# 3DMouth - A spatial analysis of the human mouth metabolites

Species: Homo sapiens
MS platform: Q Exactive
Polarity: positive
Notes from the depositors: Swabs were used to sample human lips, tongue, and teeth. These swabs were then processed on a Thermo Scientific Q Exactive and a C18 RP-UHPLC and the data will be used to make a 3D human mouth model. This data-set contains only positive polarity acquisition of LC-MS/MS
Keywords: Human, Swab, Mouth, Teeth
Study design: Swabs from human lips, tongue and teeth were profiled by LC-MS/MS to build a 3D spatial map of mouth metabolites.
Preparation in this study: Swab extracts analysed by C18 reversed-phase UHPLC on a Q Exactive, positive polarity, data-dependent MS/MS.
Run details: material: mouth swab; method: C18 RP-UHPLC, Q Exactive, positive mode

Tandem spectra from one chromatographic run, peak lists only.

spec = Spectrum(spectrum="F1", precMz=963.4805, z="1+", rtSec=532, peaks=[
    (87.0446, 9),
    (89.0601, 24),
    (91.0578, 8),
    (95.0162, 15),
    (103.0757, 250),
    (104.0791, 16),
    (117.0911, 8),
    (133.0861, 12),
    (147.0470, 22),
    (147.1013, 52),
    (155.0702, 6),
    (191.0739, 7),
    (225.0425, 12),
    (227.0222, 6),
    (285.0103, 6),
    (299.0625, 7),
    (963.4796, 999)
])

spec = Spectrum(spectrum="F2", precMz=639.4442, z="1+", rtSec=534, peaks=[
    (103.0757, 111),
    (147.1014, 22),
    (359.2037, 999),
    (360.2070, 202),
    (639.4442, 156)
])

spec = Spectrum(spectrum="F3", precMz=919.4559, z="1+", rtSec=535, peaks=[
    (87.0445, 11),
    (89.0602, 31),
    (91.0576, 9),
    (95.0162, 16),
    (103.0757, 300),
    (104.0790, 20),
    (117.0914, 7),
    (133.0860, 17),
    (147.0474, 19),
    (147.1015, 71),
    (148.1053, 7),
    (181.0715, 6),
    (225.0427, 14),
    (227.0218, 6),
    (285.0086, 10),
    (299.0622, 9),
    (359.0286, 8),
    (919.4538, 999)
])

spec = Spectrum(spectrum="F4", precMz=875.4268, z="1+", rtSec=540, peaks=[
    (83.0610, 16),
    (87.0446, 25),
    (89.0602, 71),
    (91.0578, 25),
    (95.0164, 39),
    (103.0757, 725),
    (104.0790, 38),
    (117.0910, 18),
    (133.0857, 42),
    (147.0471, 55),
    (147.1013, 151),
    (148.1046, 15),
    (181.0711, 15),
    (225.0430, 29),
    (285.0098, 24),
    (299.0630, 20),
    (875.4281, 999)
])

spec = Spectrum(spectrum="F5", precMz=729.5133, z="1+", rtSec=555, peaks=[
    (89.0602, 29),
    (103.0757, 195),
    (147.1014, 45),
    (447.2559, 999),
    (448.2593, 247),
    (449.2609, 24),
    (729.5105, 162)
])

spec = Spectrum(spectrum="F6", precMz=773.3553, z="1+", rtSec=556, peaks=[
    (87.0443, 8),
    (89.0601, 18),
    (91.0578, 8),
    (95.0163, 18),
    (103.0757, 196),
    (104.0790, 12),
    (133.0858, 11),
    (145.0677, 8),
    (147.0471, 20),
    (147.1014, 46),
    (167.0549, 7),
    (189.0939, 6),
    (191.0733, 6),
    (225.0423, 8),
    (299.0605, 7),
    (491.2820, 60),
    (492.2856, 18),
    (773.3602, 999)
])

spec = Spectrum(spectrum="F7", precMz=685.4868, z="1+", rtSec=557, peaks=[
    (103.0757, 118),
    (147.1013, 25),
    (403.2299, 999),
    (404.2331, 216),
    (405.2346, 24),
    (685.4847, 170)
])

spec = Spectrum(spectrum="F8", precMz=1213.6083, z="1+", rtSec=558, peaks=[
    (87.0447, 20),
    (89.0603, 41),
    (95.0168, 20),
    (103.0757, 485),
    (104.0795, 28),
    (117.0918, 10),
    (133.0868, 21),
    (147.0484, 31),
    (147.1014, 124),
    (195.0513, 12),
    (225.0433, 10),
    (1213.6041, 999)
])

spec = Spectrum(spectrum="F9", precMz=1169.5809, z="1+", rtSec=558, peaks=[
    (87.0456, 12),
    (89.0602, 21),
    (95.0170, 6),
    (103.0757, 296),
    (104.0791, 29),
    (133.0874, 13),
    (147.0490, 17),
    (147.1015, 72),
    (148.1063, 6),
    (255.2358, 18),
    (309.2834, 6),
    (1169.5774, 999)
])

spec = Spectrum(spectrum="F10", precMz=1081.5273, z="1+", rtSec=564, peaks=[
    (87.0455, 9),
    (89.0602, 18),
    (91.0588, 9),
    (95.0174, 14),
    (103.0757, 304),
    (104.0803, 17),
    (117.0925, 8),
    (133.0877, 19),
    (147.0476, 17),
    (147.1015, 66),
    (148.1066, 9),
    (167.0576, 7),
    (225.0454, 8),
    (237.0822, 6),
    (299.0661, 11),
    (1081.5245, 999)
])

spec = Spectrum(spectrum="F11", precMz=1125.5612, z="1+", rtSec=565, peaks=[
    (87.0450, 11),
    (89.0602, 42),
    (91.0581, 15),
    (95.0174, 25),
    (103.0757, 559),
    (104.0803, 33),
    (133.0875, 35),
    (147.0479, 17),
    (147.1014, 118),
    (225.0444, 17),
    (255.2317, 50),
    (299.0643, 12),
    (309.2789, 47),
    (1125.5525, 999)
])

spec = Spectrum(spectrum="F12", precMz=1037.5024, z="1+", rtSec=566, peaks=[
    (85.0764, 8),
    (87.0445, 15),
    (89.0601, 31),
    (91.0578, 12),
    (95.0163, 16),
    (103.0757, 365),
    (104.0790, 25),
    (133.0858, 16),
    (147.0473, 20),
    (147.1014, 94),
    (148.1052, 11),
    (181.0711, 9),
    (191.0739, 9),
    (225.0424, 12),
    (299.0618, 9),
    (1037.4984, 999)
])

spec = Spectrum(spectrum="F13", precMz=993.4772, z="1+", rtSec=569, peaks=[
    (85.0765, 13),
    (87.0444, 23),
    (89.0602, 44),
    (91.0577, 17),
    (95.0163, 28),
    (103.0757, 506),
    (104.0790, 31),
    (115.0756, 11),
    (117.0912, 13),
    (133.0859, 25),
    (147.0471, 27),
    (147.1015, 108),
    (181.0709, 11),
    (191.0736, 11),
    (195.0508, 12),
    (225.0429, 19),
    (299.0610, 16),
    (993.4730, 999)
])

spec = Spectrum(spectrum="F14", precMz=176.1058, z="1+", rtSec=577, peaks=[
    (82.0531, 334),
    (83.0609, 40),
    (93.0452, 73),
    (94.0530, 145),
    (95.0608, 206),
    (108.0684, 86),
    (110.0716, 48),
    (120.0557, 60),
    (122.0715, 36),
    (134.0713, 482),
    (135.0790, 999),
    (136.0740, 65),
    (136.0854, 98),
    (137.0820, 54),
    (149.0821, 45),
    (153.0895, 70),
    (161.0820, 84),
    (176.1057, 667)
])

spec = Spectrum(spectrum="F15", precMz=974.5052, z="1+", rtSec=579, peaks=[
    (87.0445, 47),
    (89.0602, 90),
    (91.0578, 54),
    (95.0164, 42),
    (103.0757, 999),
    (104.0790, 45),
    (115.0756, 34),
    (117.0911, 40),
    (133.0859, 58),
    (147.0471, 93),
    (147.1014, 266),
    (159.1036, 33),
    (167.0553, 78),
    (191.0734, 40),
    (225.0428, 43),
    (239.0947, 177),
    (299.0613, 104),
    (974.4977, 43)
])

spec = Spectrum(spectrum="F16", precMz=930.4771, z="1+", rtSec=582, peaks=[
    (87.0445, 39),
    (89.0602, 71),
    (91.0578, 55),
    (95.0163, 37),
    (103.0757, 999),
    (104.0789, 44),
    (115.0756, 41),
    (117.0912, 34),
    (133.0859, 43),
    (147.0471, 97),
    (147.1014, 256),
    (167.0553, 82),
    (191.0732, 42),
    (225.0426, 39),
    (237.0790, 38),
    (239.0948, 156),
    (299.0613, 103),
    (930.4736, 44)
])

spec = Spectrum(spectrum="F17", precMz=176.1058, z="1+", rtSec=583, peaks=[
    (82.0531, 398),
    (83.0609, 46),
    (93.0452, 82),
    (94.0530, 156),
    (95.0608, 237),
    (108.0684, 104),
    (110.0715, 45),
    (120.0557, 71),
    (122.0714, 43),
    (134.0713, 523),
    (135.0791, 999),
    (136.0740, 69),
    (136.0855, 112),
    (137.0820, 51),
    (149.0821, 43),
    (153.0895, 62),
    (161.0820, 97),
    (176.1057, 670)
])

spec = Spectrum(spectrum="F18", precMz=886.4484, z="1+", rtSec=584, peaks=[
    (87.0445, 35),
    (89.0602, 57),
    (91.0578, 49),
    (95.0163, 37),
    (103.0757, 999),
    (104.0789, 47),
    (115.0755, 38),
    (133.0859, 40),
    (147.0470, 100),
    (147.1014, 244),
    (167.0553, 65),
    (191.0732, 41),
    (195.0503, 29),
    (225.0425, 42),
    (237.0789, 45),
    (239.0947, 145),
    (299.0612, 100),
    (886.4476, 41)
])

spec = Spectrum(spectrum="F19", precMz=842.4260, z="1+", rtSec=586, peaks=[
    (87.0454, 31),
    (89.0602, 54),
    (91.0579, 48),
    (95.0173, 31),
    (103.0757, 999),
    (104.0790, 52),
    (115.0756, 32),
    (133.0859, 28),
    (147.0472, 80),
    (147.1015, 268),
    (167.0555, 52),
    (191.0733, 38),
    (225.0425, 41),
    (237.0788, 57),
    (239.0948, 108),
    (299.0612, 100),
    (311.1035, 30),
    (842.4222, 42)
])

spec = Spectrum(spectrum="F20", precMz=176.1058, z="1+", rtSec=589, peaks=[
    (82.0531, 341),
    (83.0609, 43),
    (93.0452, 76),
    (94.0530, 165),
    (95.0608, 213),
    (108.0684, 99),
    (110.0716, 48),
    (120.0557, 68),
    (122.0714, 40),
    (134.0713, 527),
    (135.0790, 999),
    (136.0742, 68),
    (136.0854, 111),
    (137.0821, 50),
    (149.0822, 44),
    (153.0895, 69),
    (161.0819, 89),
    (176.1057, 659)
])

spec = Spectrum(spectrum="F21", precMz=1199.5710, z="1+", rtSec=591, peaks=[
    (87.0454, 42),
    (89.0611, 71),
    (95.0169, 24),
    (103.0757, 999),
    (104.0803, 73),
    (117.0919, 24),
    (133.0874, 39),
    (147.0489, 45),
    (147.1015, 240),
    (225.0430, 23),
    (299.0643, 22),
    (1199.5735, 995)
])

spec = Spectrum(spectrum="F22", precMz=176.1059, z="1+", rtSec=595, peaks=[
    (82.0531, 345),
    (83.0609, 42),
    (93.0452, 80),
    (94.0530, 157),
    (95.0608, 212),
    (108.0685, 99),
    (110.0715, 42),
    (120.0557, 66),
    (122.0713, 36),
    (134.0713, 538),
    (135.0791, 999),
    (136.0741, 67),
    (136.0854, 102),
    (137.0820, 46),
    (149.0821, 40),
    (153.0895, 64),
    (161.0820, 91),
    (176.1057, 665)
])

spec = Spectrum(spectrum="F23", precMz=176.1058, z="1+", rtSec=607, peaks=[
    (82.0531, 348),
    (83.0609, 39),
    (93.0452, 76),
    (94.0530, 171),
    (95.0608, 194),
    (108.0685, 92),
    (110.0716, 45),
    (120.0557, 64),
    (122.0714, 36),
    (134.0713, 509),
    (135.0791, 999),
    (136.0741, 61),
    (136.0855, 106),
    (137.0820, 49),
    (149.0821, 38),
    (153.0895, 66),
    (161.0820, 88),
    (176.1057, 624)
])

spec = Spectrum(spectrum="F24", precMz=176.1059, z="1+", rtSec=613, peaks=[
    (82.0531, 358),
    (83.0609, 38),
    (93.0452, 67),
    (94.0530, 150),
    (95.0608, 207),
    (108.0684, 96),
    (110.0715, 42),
    (120.0558, 67),
    (122.0714, 31),
    (134.0713, 489),
    (135.0791, 999),
    (136.0740, 58),
    (136.0854, 95),
    (137.0819, 46),
    (149.0820, 39),
    (153.0895, 71),
    (161.0820, 89),
    (176.1057, 688)
])

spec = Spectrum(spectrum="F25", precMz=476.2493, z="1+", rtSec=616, peaks=[
    (83.0502, 28),
    (83.0875, 23),
    (102.1388, 21),
    (111.0456, 98),
    (112.0881, 29),
    (127.0766, 26),
    (155.0702, 999),
    (156.0755, 44),
    (173.0804, 243),
    (217.1105, 183),
    (389.1877, 115),
    (433.2061, 570),
    (434.2094, 195),
    (441.7355, 25)
])

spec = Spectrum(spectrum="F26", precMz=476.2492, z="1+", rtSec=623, peaks=[
    (83.0504, 61),
    (89.0611, 37),
    (111.0458, 127),
    (127.0766, 34),
    (129.0561, 29),
    (147.0610, 25),
    (155.0701, 999),
    (173.0809, 334),
    (212.7648, 25),
    (217.1103, 256),
    (261.1368, 33),
    (389.1872, 124),
    (433.2067, 733),
    (434.2090, 207)
])

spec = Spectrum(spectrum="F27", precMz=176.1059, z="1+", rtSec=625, peaks=[
    (82.0531, 334),
    (83.0609, 37),
    (93.0452, 68),
    (94.0530, 152),
    (95.0608, 188),
    (108.0684, 88),
    (110.0715, 35),
    (120.0557, 61),
    (122.0714, 30),
    (134.0713, 492),
    (135.0790, 999),
    (136.0740, 57),
    (136.0853, 93),
    (137.0820, 42),
    (149.0822, 38),
    (153.0895, 66),
    (161.0819, 84),
    (176.1057, 639)
])

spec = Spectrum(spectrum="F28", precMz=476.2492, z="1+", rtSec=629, peaks=[
    (83.0503, 40),
    (103.0762, 26),
    (111.0458, 118),
    (115.0983, 29),
    (129.0555, 40),
    (155.0702, 999),
    (156.0756, 46),
    (169.9927, 23),
    (173.0807, 282),
    (217.1103, 167),
    (389.1877, 136),
    (433.1503, 58),
    (433.2055, 687),
    (434.2184, 147),
    (441.2604, 24)
])

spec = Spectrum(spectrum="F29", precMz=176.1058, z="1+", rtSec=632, peaks=[
    (82.0530, 333),
    (83.0609, 42),
    (93.0451, 81),
    (94.0530, 171),
    (95.0608, 214),
    (108.0684, 99),
    (110.0715, 51),
    (120.0557, 63),
    (122.0714, 45),
    (134.0712, 542),
    (135.0790, 999),
    (136.0741, 78),
    (136.0855, 114),
    (137.0820, 50),
    (149.0821, 45),
    (153.0894, 58),
    (161.0819, 84),
    (176.1056, 599)
])

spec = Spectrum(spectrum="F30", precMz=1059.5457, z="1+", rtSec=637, peaks=[
    (89.0602, 73),
    (91.0584, 27),
    (95.0173, 40),
    (103.0757, 999),
    (104.0802, 66),
    (117.0922, 28),
    (133.0878, 42),
    (147.0492, 49),
    (147.1034, 184),
    (225.0434, 46),
    (299.0664, 36)
])

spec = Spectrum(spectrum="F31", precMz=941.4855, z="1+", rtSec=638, peaks=[
    (87.0445, 47),
    (89.0602, 82),
    (91.0588, 39),
    (95.0173, 47),
    (103.0757, 999),
    (104.0790, 54),
    (115.0766, 24),
    (133.0860, 57),
    (147.0491, 55),
    (147.1015, 195),
    (177.1143, 24),
    (225.0464, 47),
    (299.0630, 44),
    (309.2785, 200),
    (363.2045, 27),
    (407.2292, 21),
    (447.3546, 38)
])

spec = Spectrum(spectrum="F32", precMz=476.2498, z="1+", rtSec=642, peaks=[
    (83.0504, 39),
    (85.0772, 35),
    (90.9778, 30),
    (109.0773, 24),
    (111.0454, 125),
    (112.0889, 28),
    (155.0702, 999),
    (156.0754, 90),
    (173.0834, 298),
    (217.1067, 224),
    (261.1379, 46),
    (389.1801, 166),
    (433.2061, 631),
    (434.2175, 155)
])

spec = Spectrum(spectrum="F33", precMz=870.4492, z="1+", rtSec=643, peaks=[
    (87.0456, 40),
    (89.0611, 95),
    (91.0587, 38),
    (95.0163, 85),
    (103.0757, 999),
    (104.0802, 59),
    (133.0875, 49),
    (145.0703, 35),
    (147.0471, 74),
    (147.1035, 202),
    (167.0580, 37),
    (225.0463, 62),
    (299.0665, 48),
    (451.2613, 30)
])

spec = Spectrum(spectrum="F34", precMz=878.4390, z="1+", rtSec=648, peaks=[
    (89.0610, 79),
    (90.9779, 39),
    (95.0171, 32),
    (103.0757, 999),
    (104.0800, 38),
    (147.1035, 171),
    (158.9651, 34),
    (319.1775, 90),
    (363.2048, 41),
    (856.0981, 85),
    (856.2729, 35),
    (856.4100, 180),
    (856.7685, 102),
    (857.0726, 134),
    (857.4293, 90),
    (864.2431, 83),
    (864.4359, 33),
    (878.4464, 97)
])

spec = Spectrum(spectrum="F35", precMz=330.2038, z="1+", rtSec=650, peaks=[
    (83.0617, 109),
    (90.9780, 28),
    (124.0870, 959),
    (125.0711, 49),
    (125.0905, 64),
    (148.0869, 166),
    (165.1133, 972),
    (166.0974, 209),
    (166.1174, 87),
    (190.0991, 23),
    (196.0204, 130),
    (207.0970, 36),
    (207.1238, 999),
    (208.1270, 145),
    (230.1400, 120)
])

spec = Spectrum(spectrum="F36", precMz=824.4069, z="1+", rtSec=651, peaks=[
    (90.9780, 514),
    (103.0757, 999),
    (147.1029, 106),
    (158.9640, 495),
    (226.9550, 604),
    (784.5972, 94),
    (791.1526, 201),
    (791.3950, 101),
    (791.6362, 326),
    (791.8969, 219),
    (802.7260, 85),
    (803.3951, 101),
    (811.0071, 148),
    (811.4138, 259),
    (811.5964, 96),
    (811.8098, 177),
    (814.4162, 88),
    (824.3959, 812)
])

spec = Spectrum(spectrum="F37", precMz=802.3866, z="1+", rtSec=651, peaks=[
    (89.0608, 42),
    (90.9771, 601),
    (103.0757, 460),
    (147.1031, 110),
    (158.9640, 525),
    (184.8908, 61),
    (226.9511, 999),
    (278.9398, 33),
    (294.9423, 55),
    (362.9254, 220),
    (430.9186, 61),
    (758.6993, 41),
    (769.3956, 108),
    (770.1782, 31),
    (775.9964, 34),
    (786.7616, 31),
    (789.1495, 47),
    (802.3887, 752)
])

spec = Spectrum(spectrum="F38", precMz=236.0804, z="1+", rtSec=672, peaks=[
    (84.9602, 150),
    (111.0455, 73),
    (113.9641, 94),
    (119.0029, 80),
    (155.0701, 627),
    (163.0277, 250),
    (169.9328, 176),
    (181.0412, 70),
    (181.0647, 79),
    (183.9148, 159),
    (201.9226, 200),
    (203.9413, 143),
    (213.9224, 999),
    (214.0853, 195),
    (214.9261, 87),
    (219.9363, 82),
    (231.9326, 166),
    (236.0802, 857)
])

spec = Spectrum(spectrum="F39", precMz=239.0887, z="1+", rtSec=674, peaks=[
    (84.9601, 288),
    (89.0602, 231),
    (113.9653, 140),
    (131.9753, 54),
    (133.0877, 99),
    (137.9652, 54),
    (155.9747, 633),
    (159.9706, 49),
    (203.8842, 53),
    (206.8912, 110),
    (210.9238, 49),
    (216.8934, 47),
    (219.8790, 92),
    (220.8855, 78),
    (224.9542, 86),
    (234.8852, 49),
    (234.9639, 82),
    (239.0926, 999)
])

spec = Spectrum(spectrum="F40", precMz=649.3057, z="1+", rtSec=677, peaks=[
    (83.0503, 45),
    (84.9609, 34),
    (111.0389, 37),
    (111.0457, 180),
    (155.0701, 999),
    (156.0748, 64),
    (173.0831, 238),
    (217.1109, 265),
    (413.2279, 45),
    (418.6663, 38)
])

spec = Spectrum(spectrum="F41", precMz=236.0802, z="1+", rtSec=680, peaks=[
    (84.9609, 75),
    (111.0457, 65),
    (113.9653, 99),
    (115.9656, 68),
    (131.9758, 72),
    (155.0703, 293),
    (163.0277, 107),
    (169.9328, 187),
    (183.9149, 205),
    (201.9256, 249),
    (203.9384, 216),
    (213.9224, 999),
    (214.0858, 123),
    (214.9264, 80),
    (219.9363, 90),
    (226.8972, 75),
    (231.9367, 221),
    (236.0803, 410)
])

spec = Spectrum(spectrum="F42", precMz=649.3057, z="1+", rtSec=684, peaks=[
    (83.0506, 40),
    (111.0453, 75),
    (153.9472, 40),
    (155.0703, 999),
    (167.9200, 40),
    (173.0834, 215),
    (195.1810, 43),
    (217.1068, 292),
    (263.9413, 53),
    (449.8419, 45),
    (580.7244, 43)
])

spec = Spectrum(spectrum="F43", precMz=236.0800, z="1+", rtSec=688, peaks=[
    (84.9612, 54),
    (111.0457, 48),
    (113.9647, 28),
    (155.0724, 186),
    (163.0298, 74),
    (169.9327, 193),
    (183.9147, 188),
    (185.9306, 40),
    (193.0990, 36),
    (201.9227, 243),
    (203.9385, 180),
    (213.8933, 45),
    (213.9225, 999),
    (214.0852, 70),
    (214.9232, 75),
    (219.9329, 98),
    (231.9329, 168),
    (236.0801, 221)
])

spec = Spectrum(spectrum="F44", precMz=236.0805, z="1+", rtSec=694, peaks=[
    (84.9610, 43),
    (111.0454, 32),
    (113.9651, 39),
    (155.0702, 190),
    (163.0275, 63),
    (169.9331, 185),
    (173.0820, 20),
    (183.9119, 192),
    (185.9304, 48),
    (193.0992, 20),
    (201.9226, 239),
    (203.9380, 195),
    (213.9225, 999),
    (214.0857, 70),
    (214.9277, 54),
    (219.9331, 114),
    (231.9327, 202),
    (236.0844, 243)
])

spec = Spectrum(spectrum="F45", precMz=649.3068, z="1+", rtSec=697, peaks=[
    (86.9216, 43),
    (111.0451, 98),
    (119.1438, 49),
    (155.0700, 999),
    (156.0758, 60),
    (173.0826, 193),
    (217.1099, 283),
    (231.2573, 49),
    (351.1800, 61),
    (433.2090, 63),
    (649.3090, 195)
])

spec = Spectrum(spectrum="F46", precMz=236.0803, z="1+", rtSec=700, peaks=[
    (84.9610, 37),
    (111.0448, 23),
    (155.0722, 145),
    (163.0277, 86),
    (169.9327, 245),
    (183.9120, 172),
    (185.9282, 60),
    (201.9223, 213),
    (203.9380, 195),
    (213.9223, 999),
    (214.0852, 60),
    (214.9226, 69),
    (219.9331, 79),
    (231.9328, 200),
    (236.0802, 211)
])

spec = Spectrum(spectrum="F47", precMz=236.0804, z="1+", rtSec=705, peaks=[
    (84.9608, 47),
    (111.0450, 22),
    (155.0702, 195),
    (163.0275, 80),
    (169.9326, 212),
    (173.0831, 42),
    (181.0403, 21),
    (183.9118, 181),
    (185.9305, 57),
    (201.9223, 230),
    (203.9381, 214),
    (213.8934, 41),
    (213.9224, 999),
    (214.0888, 59),
    (214.9267, 75),
    (219.9328, 111),
    (231.9328, 163),
    (236.0842, 247)
])

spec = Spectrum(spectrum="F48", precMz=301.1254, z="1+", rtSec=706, peaks=[
    (195.8982, 57),
    (224.9011, 56),
    (251.8897, 203),
    (254.8522, 168),
    (256.8538, 54),
    (260.9359, 42),
    (270.2588, 45),
    (274.8646, 45),
    (277.8698, 164),
    (278.9029, 80),
    (279.8700, 49),
    (301.1251, 999)
])

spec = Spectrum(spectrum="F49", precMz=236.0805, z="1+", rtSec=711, peaks=[
    (84.9609, 46),
    (111.0453, 39),
    (155.0701, 187),
    (156.0755, 21),
    (163.0277, 91),
    (169.9327, 222),
    (173.0833, 41),
    (183.9119, 189),
    (185.9308, 48),
    (201.9256, 246),
    (203.9382, 182),
    (213.9224, 999),
    (214.0850, 75),
    (214.9265, 74),
    (219.9330, 112),
    (231.9332, 159),
    (236.0801, 253)
])

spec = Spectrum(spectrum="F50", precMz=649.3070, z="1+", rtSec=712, peaks=[
    (83.0498, 43),
    (111.0451, 81),
    (155.0702, 999),
    (170.1402, 41),
    (173.0834, 212),
    (180.7826, 38),
    (217.1103, 334),
    (537.1911, 52),
    (540.8333, 48),
    (649.3154, 96)
])

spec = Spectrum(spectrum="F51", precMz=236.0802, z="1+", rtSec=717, peaks=[
    (84.9610, 57),
    (111.0452, 22),
    (155.0702, 201),
    (163.0280, 99),
    (169.9328, 221),
    (173.0813, 28),
    (177.0565, 22),
    (183.9121, 193),
    (185.9295, 21),
    (201.9223, 250),
    (203.9383, 206),
    (213.9224, 999),
    (214.0851, 78),
    (214.9265, 77),
    (219.9362, 92),
    (231.9329, 205),
    (236.0803, 296)
])
